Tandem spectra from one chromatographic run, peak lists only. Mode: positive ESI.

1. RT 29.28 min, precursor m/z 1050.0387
489.590, 97
507.589, 92
525.557, 200
543.616, 70
581.695, 61
599.691, 157
617.636, 52
958.042, 120
976.097, 350
1013.952, 69
1032.036, 999
1033.029, 81

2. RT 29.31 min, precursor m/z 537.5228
123.098, 191
127.124, 300
137.127, 237
141.160, 379
155.096, 358
165.124, 273
169.150, 194
183.127, 226
211.116, 343
225.163, 201
239.258, 200
249.293, 491
253.126, 191
267.177, 999
271.203, 214
281.301, 236
297.315, 324
311.309, 657
469.323, 288
519.446, 819
520.300, 323
527.986, 212

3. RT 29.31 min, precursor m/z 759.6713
665.630, 318
683.647, 408
701.644, 999
741.756, 47

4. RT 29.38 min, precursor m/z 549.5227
121.139, 73
123.152, 106
135.152, 83
137.142, 101
149.051, 127
151.143, 81
163.147, 69
177.163, 92
261.195, 267
279.201, 673
293.339, 153
307.184, 73
311.307, 165
323.383, 72
341.213, 147
357.306, 91
413.334, 125
425.369, 117
481.340, 999
531.317, 414
532.413, 79
549.523, 606

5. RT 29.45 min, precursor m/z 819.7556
177.160, 50
189.174, 81
191.136, 86
205.102, 43
215.095, 133
233.102, 270
245.116, 45
255.206, 42
285.170, 83
287.157, 126
391.356, 625
405.334, 368
423.352, 999
429.285, 85
533.509, 97
541.521, 45
553.517, 62
613.583, 783
655.707, 50
681.585, 57
801.779, 730
802.889, 65

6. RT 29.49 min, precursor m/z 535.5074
121.108, 57
123.105, 64
151.180, 58
233.114, 62
237.273, 56
239.250, 62
251.241, 111
253.288, 61
261.251, 119
267.325, 81
275.312, 65
279.224, 271
281.256, 65
293.294, 104
309.212, 107
339.205, 127
343.192, 132
399.354, 96
411.181, 139
467.280, 999
517.492, 486
518.995, 98

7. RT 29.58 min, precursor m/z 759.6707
665.619, 310
683.634, 444
701.620, 999
741.742, 44

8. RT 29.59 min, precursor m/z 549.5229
121.147, 62
135.121, 65
137.086, 78
149.126, 75
163.082, 98
225.167, 136
237.219, 99
239.168, 122
261.293, 226
265.253, 138
279.243, 569
293.327, 156
311.330, 62
321.282, 125
323.387, 132
341.324, 86
413.330, 120
425.270, 105
481.329, 999
531.465, 435
532.414, 74
549.526, 555

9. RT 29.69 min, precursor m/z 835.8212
95.085, 999
109.101, 637
135.116, 790
146.998, 420
149.133, 859
165.088, 409
165.134, 446
196.067, 467
250.217, 439
271.046, 507
292.194, 444
469.894, 405
555.998, 492
577.489, 505
631.378, 484
633.662, 548

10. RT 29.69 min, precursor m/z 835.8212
411.489, 58
425.290, 49
557.617, 75
564.791, 42
569.409, 59
579.712, 41
593.197, 44
697.718, 55
775.621, 51
776.644, 52
777.757, 41
779.574, 47
789.858, 42
791.728, 44
793.011, 40
799.653, 107
808.065, 48
817.751, 999
818.780, 241

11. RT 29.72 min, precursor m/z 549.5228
135.145, 70
137.115, 91
149.134, 80
163.070, 67
177.155, 65
211.183, 62
237.210, 83
239.272, 79
251.304, 70
261.313, 118
265.281, 184
267.313, 92
279.236, 344
293.324, 177
321.234, 72
323.327, 96
341.303, 99
413.288, 147
425.300, 74
481.335, 999
531.456, 451
532.417, 136

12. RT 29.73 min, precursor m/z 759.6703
665.621, 311
683.637, 407
701.615, 999
702.327, 41
741.732, 42

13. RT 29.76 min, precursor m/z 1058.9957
379.351, 14
419.356, 15
531.579, 15
802.785, 32
852.749, 13
918.117, 15
963.358, 21
1001.571, 14
1015.204, 35
1016.161, 24
1017.009, 30
1022.933, 49
1023.946, 25
1027.044, 15
1041.010, 330
1042.120, 156
1058.999, 999

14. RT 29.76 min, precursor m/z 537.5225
123.082, 144
137.142, 98
141.124, 125
155.129, 139
211.066, 81
225.118, 80
235.225, 99
249.258, 95
253.200, 90
271.187, 137
281.211, 89
282.118, 89
297.265, 156
309.330, 87
311.338, 999
469.388, 182
479.386, 80
504.130, 110
519.408, 589
520.189, 346
521.168, 102
528.063, 146

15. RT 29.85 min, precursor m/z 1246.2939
615.704, 84
633.667, 65
651.767, 96
669.701, 999
1228.305, 712
1246.305, 166

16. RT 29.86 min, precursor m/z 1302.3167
557.719, 52
575.630, 54
597.647, 42
613.774, 70
615.782, 122
631.619, 50
633.678, 48
651.696, 168
669.814, 81
689.794, 57
707.765, 143
725.706, 257
742.925, 41
743.742, 311
1210.409, 67
1228.371, 361
1246.451, 43
1266.321, 103
1284.279, 999
1285.099, 69

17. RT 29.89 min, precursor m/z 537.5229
125.082, 152
127.142, 179
137.133, 243
141.014, 156
155.155, 142
164.985, 108
169.182, 113
179.133, 118
193.197, 106
211.130, 282
249.263, 210
267.176, 398
271.325, 123
281.260, 122
296.209, 123
297.311, 281
311.251, 999
468.563, 129
469.366, 137
519.322, 607
520.246, 203
521.010, 134

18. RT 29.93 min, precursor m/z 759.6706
665.625, 329
683.654, 447
701.617, 999

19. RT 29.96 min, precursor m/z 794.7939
507.504, 59
514.618, 56
521.567, 83
523.593, 47
535.560, 161
536.742, 107
537.698, 65
538.489, 66
540.519, 50
549.744, 45
563.789, 65
655.259, 55
696.649, 46
734.804, 52
735.535, 66
739.262, 52
750.290, 70
758.820, 56
765.787, 47
776.105, 295
776.841, 999
777.824, 212

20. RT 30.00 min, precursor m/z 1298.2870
555.590, 127
557.738, 81
571.711, 54
573.676, 53
595.784, 47
611.661, 76
613.586, 165
629.820, 46
631.615, 150
649.729, 124
667.787, 106
687.800, 109
705.713, 168
723.797, 192
741.780, 322
869.767, 50
1206.325, 119
1224.424, 233
1242.433, 49
1262.319, 127
1280.275, 999
1281.434, 47

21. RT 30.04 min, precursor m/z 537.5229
123.121, 195
127.057, 202
141.157, 213
155.168, 333
169.178, 279
211.257, 599
239.152, 149
249.185, 428
253.320, 151
267.213, 710
271.224, 351
281.172, 469
283.193, 190
296.174, 135
297.365, 341
311.300, 999
401.335, 142
467.426, 235
469.321, 173
519.297, 941
520.393, 577
528.006, 245

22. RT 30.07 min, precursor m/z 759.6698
665.677, 314
683.706, 430
701.685, 999

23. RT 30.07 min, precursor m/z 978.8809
282.331, 87
679.605, 999
693.615, 103
961.050, 74
962.011, 115

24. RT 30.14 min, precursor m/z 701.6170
665.674, 798
683.644, 999

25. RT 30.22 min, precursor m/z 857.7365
111.117, 41
151.075, 136
165.091, 999
175.075, 280
177.091, 148
179.106, 428
189.091, 85
191.106, 56
203.106, 47
205.122, 80
219.137, 69
325.143, 40
441.372, 552
443.387, 166
591.440, 121

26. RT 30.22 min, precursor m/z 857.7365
415.337, 48
429.354, 44
441.360, 999
443.378, 192
591.428, 803
593.447, 108
839.788, 135

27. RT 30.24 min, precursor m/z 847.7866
177.116, 48
189.167, 78
191.162, 67
205.114, 49
215.108, 103
231.216, 55
233.108, 285
247.209, 41
269.205, 54
285.288, 79
287.212, 166
405.300, 261
423.386, 999
641.598, 872
683.751, 47
709.737, 63
829.765, 349
830.892, 67

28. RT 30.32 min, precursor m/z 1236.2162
551.635, 40
553.572, 145
555.527, 65
571.596, 52
609.603, 81
611.704, 41
627.645, 267
629.727, 79
645.647, 124
663.605, 999
665.623, 266
1200.174, 83
1218.186, 891
1219.083, 49

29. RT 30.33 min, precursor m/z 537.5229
99.120, 110
113.066, 105
123.093, 233
127.087, 157
137.068, 143
141.122, 210
151.179, 150
155.077, 151
211.096, 282
249.251, 184
253.210, 105
267.267, 440
281.213, 211
297.249, 115
311.314, 378
468.410, 111
469.379, 283
477.499, 133
519.371, 999
520.234, 489
527.873, 180
529.103, 198

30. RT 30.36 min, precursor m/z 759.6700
665.634, 327
683.616, 479
701.650, 999

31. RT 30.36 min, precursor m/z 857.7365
151.075, 143
165.091, 999
175.075, 288
177.091, 152
179.106, 430
189.091, 87
191.106, 60
203.106, 45
205.122, 70
217.122, 48
219.137, 71
441.372, 495
443.387, 140
591.439, 106

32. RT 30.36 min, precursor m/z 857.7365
441.364, 999
443.376, 198
591.429, 759
593.491, 106
839.755, 108

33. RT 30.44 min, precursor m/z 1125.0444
162.898, 858
304.017, 830
335.735, 769
430.172, 744
482.759, 883
488.420, 931
498.723, 985
516.292, 776
586.289, 843
1090.377, 863
1113.098, 999

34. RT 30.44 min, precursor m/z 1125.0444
717.859, 46
841.591, 45
897.777, 68
1066.027, 54
1067.815, 48
1074.984, 58
1079.065, 56
1082.065, 63
1089.858, 109
1091.059, 136
1094.264, 47
1098.015, 61
1107.919, 999
1108.876, 279

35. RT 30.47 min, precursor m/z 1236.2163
553.632, 103
555.741, 41
609.564, 49
627.632, 253
629.727, 70
645.683, 136
663.033, 73
663.708, 999
665.571, 252
957.689, 224
1200.242, 92
1218.203, 869
1219.033, 49
1236.211, 539

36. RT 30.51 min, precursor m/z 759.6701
665.691, 325
683.687, 421
701.692, 999

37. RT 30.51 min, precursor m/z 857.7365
151.075, 138
165.091, 999
175.075, 287
177.091, 148
179.106, 435
189.091, 84
191.106, 67
203.106, 45
205.122, 63
217.122, 47
219.137, 77
441.372, 476
443.387, 133
591.440, 113

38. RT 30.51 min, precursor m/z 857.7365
415.437, 47
429.429, 41
441.389, 999
443.432, 207
591.505, 833
593.514, 116
839.919, 143

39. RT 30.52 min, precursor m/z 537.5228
99.133, 160
123.033, 270
127.052, 217
137.035, 125
141.182, 135
155.095, 185
169.211, 166
211.123, 298
249.267, 311
267.302, 893
271.230, 178
281.243, 231
311.281, 956
468.440, 140
469.397, 314
477.551, 140
504.213, 120
509.255, 177
518.534, 134
519.416, 999
520.269, 647
528.063, 231

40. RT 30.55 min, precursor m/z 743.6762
667.648, 782
674.279, 86
685.617, 999
724.844, 53
725.681, 190
726.626, 61

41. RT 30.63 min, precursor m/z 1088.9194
528.527, 151
546.528, 699
1034.937, 65
1052.968, 237
1070.972, 999

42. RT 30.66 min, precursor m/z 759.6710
665.627, 336
683.632, 463
701.639, 999

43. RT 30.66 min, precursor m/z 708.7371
632.706, 22
708.737, 999

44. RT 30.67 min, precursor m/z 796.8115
290.284, 999
304.300, 509
542.527, 231
665.737, 585

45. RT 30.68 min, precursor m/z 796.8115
290.338, 92
304.219, 66
528.559, 97
542.557, 360
556.564, 65
664.852, 113
665.822, 631
679.909, 151
736.582, 104
738.581, 86
740.547, 125
760.742, 81
766.860, 140
768.270, 71
769.074, 65
778.711, 999
779.699, 299

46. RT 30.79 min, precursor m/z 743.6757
667.638, 719
674.388, 88
685.651, 999
724.935, 55
725.720, 192
726.620, 42

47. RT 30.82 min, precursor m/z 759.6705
665.605, 311
683.610, 423
701.640, 999

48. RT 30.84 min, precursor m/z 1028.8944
500.524, 49
542.500, 74
974.992, 101
992.973, 305
1010.994, 999

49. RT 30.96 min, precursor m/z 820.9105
452.521, 163
535.697, 123
563.765, 253
564.784, 157
802.047, 704
803.006, 999
803.976, 218

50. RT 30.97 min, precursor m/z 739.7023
663.781, 45
681.724, 999

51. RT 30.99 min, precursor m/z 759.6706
665.673, 300
683.667, 415
701.644, 999

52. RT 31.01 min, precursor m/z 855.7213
97.101, 42
111.116, 35
165.091, 69
191.070, 108
309.112, 47
311.127, 134
323.127, 237
325.143, 470
337.143, 77
365.174, 79
561.430, 67
576.417, 129
577.424, 145
589.424, 810
827.727, 75
855.720, 999

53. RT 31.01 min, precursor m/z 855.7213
323.144, 48
325.139, 232
365.193, 45
577.504, 159
589.496, 999
827.858, 172
837.279, 49
837.937, 167
838.724, 74

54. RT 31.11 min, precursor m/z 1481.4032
876.803, 113
879.699, 127
916.656, 133
931.578, 166
1052.146, 123
1131.202, 116
1150.854, 147
1171.970, 113
1182.117, 250
1195.283, 164
1197.111, 231
1310.086, 135
1352.473, 125
1362.317, 170
1407.685, 118
1423.564, 148
1431.540, 126
1445.509, 136
1454.106, 116
1462.909, 999
1463.712, 417
1464.355, 638

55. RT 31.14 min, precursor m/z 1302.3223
557.714, 59
597.821, 40
613.721, 65
615.755, 161
633.788, 49
651.640, 172
669.672, 132
689.786, 44
707.710, 158
725.655, 244
743.761, 310
1210.482, 49
1228.296, 331
1266.481, 80
1284.285, 999
1285.174, 53

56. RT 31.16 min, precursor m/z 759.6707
665.662, 332
683.657, 456
701.665, 999

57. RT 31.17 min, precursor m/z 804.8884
272.294, 25
282.315, 40
296.331, 99
300.326, 418
301.329, 35
328.357, 23
786.878, 42
804.889, 999

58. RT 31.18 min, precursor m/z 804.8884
272.342, 49
282.281, 69
296.292, 148
300.296, 999
328.355, 61
787.006, 823
788.034, 110

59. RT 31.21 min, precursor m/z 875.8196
189.116, 59
191.085, 53
215.039, 113
217.134, 43
231.191, 43
233.062, 266
243.111, 45
245.173, 43
269.126, 44
285.187, 76
287.142, 119
405.310, 309
423.313, 999
576.584, 52
655.635, 50
669.646, 899
670.533, 64
711.744, 57
737.615, 56
807.303, 54
857.749, 462
858.721, 128

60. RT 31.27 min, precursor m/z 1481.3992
104.144, 694
113.021, 709
242.173, 640
305.113, 672
317.095, 619
389.237, 697
398.189, 713
414.423, 659
427.033, 726
439.245, 739
498.368, 733
535.674, 713
615.621, 712
640.801, 654
682.277, 624
778.799, 746
800.168, 693
827.156, 999
1328.580, 666
1358.782, 773
1390.578, 687
1400.626, 825

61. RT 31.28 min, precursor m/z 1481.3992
877.638, 118
878.605, 67
1189.140, 65
1215.152, 62
1238.693, 66
1276.014, 66
1340.919, 70
1355.543, 66
1387.456, 77
1414.261, 63
1419.675, 161
1421.479, 63
1436.898, 72
1438.182, 110
1445.299, 125
1446.354, 90
1448.173, 74
1448.948, 162
1451.186, 62
1463.446, 999
1464.269, 248
1469.317, 70

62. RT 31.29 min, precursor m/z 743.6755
667.654, 786
674.413, 90
685.642, 999
724.913, 46
725.700, 127
726.587, 40

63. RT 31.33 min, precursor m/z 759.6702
665.679, 311
683.632, 432
701.632, 999

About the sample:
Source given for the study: soil microbial community
Mass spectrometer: LTQ Orbitrap Velos Pro
Study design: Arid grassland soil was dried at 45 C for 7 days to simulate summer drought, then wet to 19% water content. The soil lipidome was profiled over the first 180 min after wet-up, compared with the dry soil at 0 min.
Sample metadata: method: LC-MS/MS positive mode, reversed-phase lipidomics; treatment: rewetting with water to 19% gravimetric water; material: arid grassland soil; time: 180 min after wet-up
Title: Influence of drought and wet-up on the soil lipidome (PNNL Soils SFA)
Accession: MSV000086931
